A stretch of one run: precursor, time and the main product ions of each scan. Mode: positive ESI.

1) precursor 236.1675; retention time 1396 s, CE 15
peak_list = [
    (55.970,53),
    (59.034,53),
    (87.065,26),
    (89.042,24),
    (91.023,73),
    (95.133,100),
    (98.930,58),
    (106.115,26),
    (107.920,66),
    (130.843,32),
    (130.882,35),
    (152.910,36),
    (163.087,20),
    (164.100,45),
    (165.840,32),
    (175.872,26),
    (178.012,89),
    (184.960,43),
    (192.089,30),
    (211.110,26),
    (224.173,91),
    (225.751,50)
]

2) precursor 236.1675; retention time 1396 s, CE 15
peak_list = [
    (81.014,7),
    (86.992,13),
    (88.026,9),
    (115.059,6),
    (121.068,12),
    (123.044,6),
    (133.066,9),
    (141.073,10),
    (158.859,6),
    (185.818,100),
    (197.086,8),
    (236.170,6)
]

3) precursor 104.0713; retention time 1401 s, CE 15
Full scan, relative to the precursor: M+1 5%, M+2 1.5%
peak_list = [
    (77.918,39),
    (77.972,41),
    (84.035,77),
    (91.935,40),
    (93.888,100),
    (99.021,70)
]

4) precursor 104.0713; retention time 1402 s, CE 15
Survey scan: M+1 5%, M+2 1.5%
peak_list = [
    (51.104,100),
    (65.760,74),
    (91.361,81)
]

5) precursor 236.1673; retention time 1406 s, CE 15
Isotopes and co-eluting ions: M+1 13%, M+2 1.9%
peak_list = [
    (87.061,88),
    (104.073,100),
    (165.064,39),
    (207.043,23),
    (236.165,35)
]

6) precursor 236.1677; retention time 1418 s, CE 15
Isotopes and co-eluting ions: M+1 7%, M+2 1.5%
peak_list = [
    (59.031,33),
    (115.092,31),
    (190.074,25),
    (209.101,36),
    (218.155,100)
]

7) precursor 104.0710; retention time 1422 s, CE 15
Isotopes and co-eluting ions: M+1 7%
peak_list = [
    (56.401,36),
    (61.937,52),
    (65.789,100),
    (69.277,41),
    (76.557,44)
]

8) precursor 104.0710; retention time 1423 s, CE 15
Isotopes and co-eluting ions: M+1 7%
peak_list = [
    (57.779,65),
    (68.741,100),
    (93.349,71)
]

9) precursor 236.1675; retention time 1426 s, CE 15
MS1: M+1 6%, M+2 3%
peak_list = [
    (56.964,34),
    (76.975,59),
    (81.929,73),
    (87.061,54),
    (90.996,68),
    (104.072,56),
    (115.092,80),
    (120.157,78),
    (127.171,46),
    (131.046,49),
    (146.084,71),
    (152.964,66),
    (172.098,100),
    (178.062,83),
    (185.870,80),
    (187.127,90),
    (188.244,46),
    (204.813,78),
    (220.124,56)
]

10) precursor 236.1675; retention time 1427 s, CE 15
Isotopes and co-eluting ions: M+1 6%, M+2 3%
peak_list = [
    (87.065,79),
    (89.041,100),
    (91.056,43),
    (149.023,46),
    (153.108,66),
    (189.123,70),
    (195.100,95),
    (218.147,27)
]

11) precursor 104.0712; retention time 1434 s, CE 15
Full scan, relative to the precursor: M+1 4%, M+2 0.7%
peak_list = [
    (70.035,42),
    (77.027,33),
    (80.945,75),
    (90.117,47),
    (91.051,100),
    (99.064,42)
]

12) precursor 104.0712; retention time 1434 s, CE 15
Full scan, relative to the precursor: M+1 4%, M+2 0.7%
peak_list = [
    (93.051,100)
]

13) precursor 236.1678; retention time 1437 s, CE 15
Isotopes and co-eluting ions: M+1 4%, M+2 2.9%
peak_list = [
    (86.979,44),
    (87.063,57),
    (105.058,49),
    (117.072,29),
    (119.103,34),
    (122.993,35),
    (125.924,67),
    (135.996,100),
    (143.054,48),
    (146.075,36),
    (148.110,73),
    (164.113,70),
    (164.951,24),
    (165.146,31),
    (220.182,83),
    (220.257,40),
    (228.266,48)
]

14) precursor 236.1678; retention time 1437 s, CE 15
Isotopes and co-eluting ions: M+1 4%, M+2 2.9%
peak_list = [
    (87.063,100),
    (111.043,42),
    (115.092,52),
    (134.892,29),
    (139.039,60),
    (143.965,60),
    (161.102,31),
    (163.046,23),
    (163.126,98),
    (166.088,24),
    (209.057,69),
    (219.188,42)
]

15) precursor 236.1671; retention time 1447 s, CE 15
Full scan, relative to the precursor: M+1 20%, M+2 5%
peak_list = [
    (54.895,24),
    (70.954,26),
    (73.976,46),
    (80.101,55),
    (87.045,55),
    (87.063,63),
    (103.059,51),
    (104.068,23),
    (107.051,46),
    (109.067,25),
    (119.870,45),
    (135.043,34),
    (153.862,28),
    (161.043,29),
    (166.906,63),
    (179.104,100),
    (198.836,46),
    (207.234,85)
]

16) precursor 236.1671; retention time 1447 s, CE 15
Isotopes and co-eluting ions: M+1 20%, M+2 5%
peak_list = [
    (59.068,67),
    (87.063,71),
    (89.041,53),
    (93.072,100),
    (115.094,93),
    (125.065,51),
    (132.045,40),
    (149.095,69),
    (149.176,56),
    (151.057,49),
    (151.108,44),
    (165.075,38),
    (201.001,44),
    (207.148,38),
    (223.808,33),
    (229.208,27)
]

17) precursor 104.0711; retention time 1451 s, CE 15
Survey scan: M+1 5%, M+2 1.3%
peak_list = [
    (55.052,38),
    (65.103,28),
    (66.179,48),
    (79.967,56),
    (93.139,100),
    (97.806,38)
]

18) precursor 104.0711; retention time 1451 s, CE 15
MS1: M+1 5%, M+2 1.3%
peak_list = [
    (55.932,53),
    (75.635,100),
    (98.177,75)
]

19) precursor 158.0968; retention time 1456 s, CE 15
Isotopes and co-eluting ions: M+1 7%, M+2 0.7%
peak_list = [
    (74.037,7),
    (80.008,8),
    (96.895,9),
    (115.052,35),
    (117.051,9),
    (118.896,12),
    (128.971,6),
    (142.061,5),
    (143.072,14),
    (152.957,9),
    (154.064,7),
    (156.087,32),
    (158.099,100)
]

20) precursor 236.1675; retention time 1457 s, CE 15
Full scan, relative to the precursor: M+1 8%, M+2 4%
peak_list = [
    (61.011,63),
    (85.042,100),
    (85.899,33),
    (87.026,42),
    (87.062,48),
    (87.065,40),
    (107.061,42),
    (108.042,40),
    (139.871,46),
    (175.097,39),
    (185.894,70),
    (194.111,40),
    (196.145,51),
    (196.780,91),
    (198.035,60),
    (202.999,39),
    (210.118,49),
    (214.841,47),
    (215.203,56),
    (221.816,68),
    (231.209,40),
    (232.018,58)
]

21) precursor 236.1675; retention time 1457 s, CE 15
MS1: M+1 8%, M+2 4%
peak_list = [
    (59.032,45),
    (83.051,37),
    (89.061,86),
    (124.079,36),
    (133.061,46),
    (141.074,53),
    (172.934,39),
    (177.083,51),
    (179.108,100),
    (210.093,37)
]

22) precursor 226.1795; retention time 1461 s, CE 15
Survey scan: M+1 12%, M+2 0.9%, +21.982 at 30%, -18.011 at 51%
peak_list = [
    (126.976,100),
    (130.074,26),
    (135.082,34),
    (148.116,37),
    (153.092,46),
    (165.126,63),
    (171.087,26),
    (179.226,29)
]

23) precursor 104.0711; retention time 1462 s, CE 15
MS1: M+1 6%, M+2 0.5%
peak_list = [
    (85.872,53),
    (87.937,60),
    (89.079,100),
    (95.864,84),
    (101.931,47)
]

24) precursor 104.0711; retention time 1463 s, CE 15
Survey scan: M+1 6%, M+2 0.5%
peak_list = [
    (71.156,88),
    (78.144,100)
]

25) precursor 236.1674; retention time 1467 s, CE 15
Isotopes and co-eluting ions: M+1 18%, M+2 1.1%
peak_list = [
    (59.033,40),
    (86.937,100),
    (90.062,87),
    (97.868,44),
    (104.069,42),
    (107.052,31),
    (115.059,94),
    (115.096,71),
    (118.075,42),
    (124.077,54),
    (136.055,75),
    (148.074,71),
    (149.025,29),
    (177.091,29),
    (183.838,29),
    (193.017,35),
    (193.081,62),
    (203.768,58),
    (206.973,34),
    (207.968,46),
    (214.099,37)
]

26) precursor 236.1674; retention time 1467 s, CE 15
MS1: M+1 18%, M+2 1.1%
peak_list = [
    (87.063,92),
    (89.043,17),
    (104.924,20),
    (115.061,19),
    (115.093,32),
    (124.076,20),
    (126.056,100),
    (132.839,40),
    (158.100,61),
    (171.120,53),
    (173.090,15),
    (207.083,20),
    (218.153,31)
]

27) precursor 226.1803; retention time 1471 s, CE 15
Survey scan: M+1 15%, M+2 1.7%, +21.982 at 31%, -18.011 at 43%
peak_list = [
    (82.021,26),
    (84.033,67),
    (103.861,71),
    (105.069,40),
    (121.904,21),
    (123.081,100),
    (124.035,72),
    (130.850,28),
    (130.938,24),
    (137.184,26),
    (149.911,54),
    (152.106,58),
    (156.871,46),
    (158.193,26),
    (172.124,24),
    (184.093,22),
    (184.951,47),
    (194.883,27),
    (196.073,25),
    (209.145,36),
    (209.160,76),
    (210.895,68)
]

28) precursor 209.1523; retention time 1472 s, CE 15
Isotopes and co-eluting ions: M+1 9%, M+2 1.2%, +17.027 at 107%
peak_list = [
    (60.029,35),
    (112.075,35),
    (133.099,31),
    (152.061,31),
    (153.011,29),
    (154.965,81),
    (165.115,38),
    (178.099,100),
    (182.159,62),
    (209.148,71)
]

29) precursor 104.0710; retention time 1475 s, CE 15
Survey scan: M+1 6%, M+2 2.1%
peak_list = [
    (51.344,36),
    (58.062,45),
    (61.606,36),
    (65.806,100),
    (66.735,62),
    (70.236,30),
    (75.833,66),
    (79.549,56),
    (84.364,60),
    (84.954,36),
    (86.759,58),
    (94.023,30),
    (99.552,68),
    (101.439,40)
]

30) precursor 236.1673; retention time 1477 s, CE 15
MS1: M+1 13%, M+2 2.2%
peak_list = [
    (61.012,60),
    (70.969,23),
    (75.058,13),
    (87.063,52),
    (87.869,15),
    (89.041,100),
    (89.116,11),
    (96.916,14),
    (104.931,29),
    (108.887,11),
    (112.076,30),
    (117.932,51),
    (118.075,11),
    (120.079,30),
    (122.873,10),
    (130.877,20),
    (130.955,16),
    (137.881,11),
    (151.078,15),
    (171.895,24),
    (195.945,12),
    (213.196,28)
]

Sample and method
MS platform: Waters SYNAPT G2-S
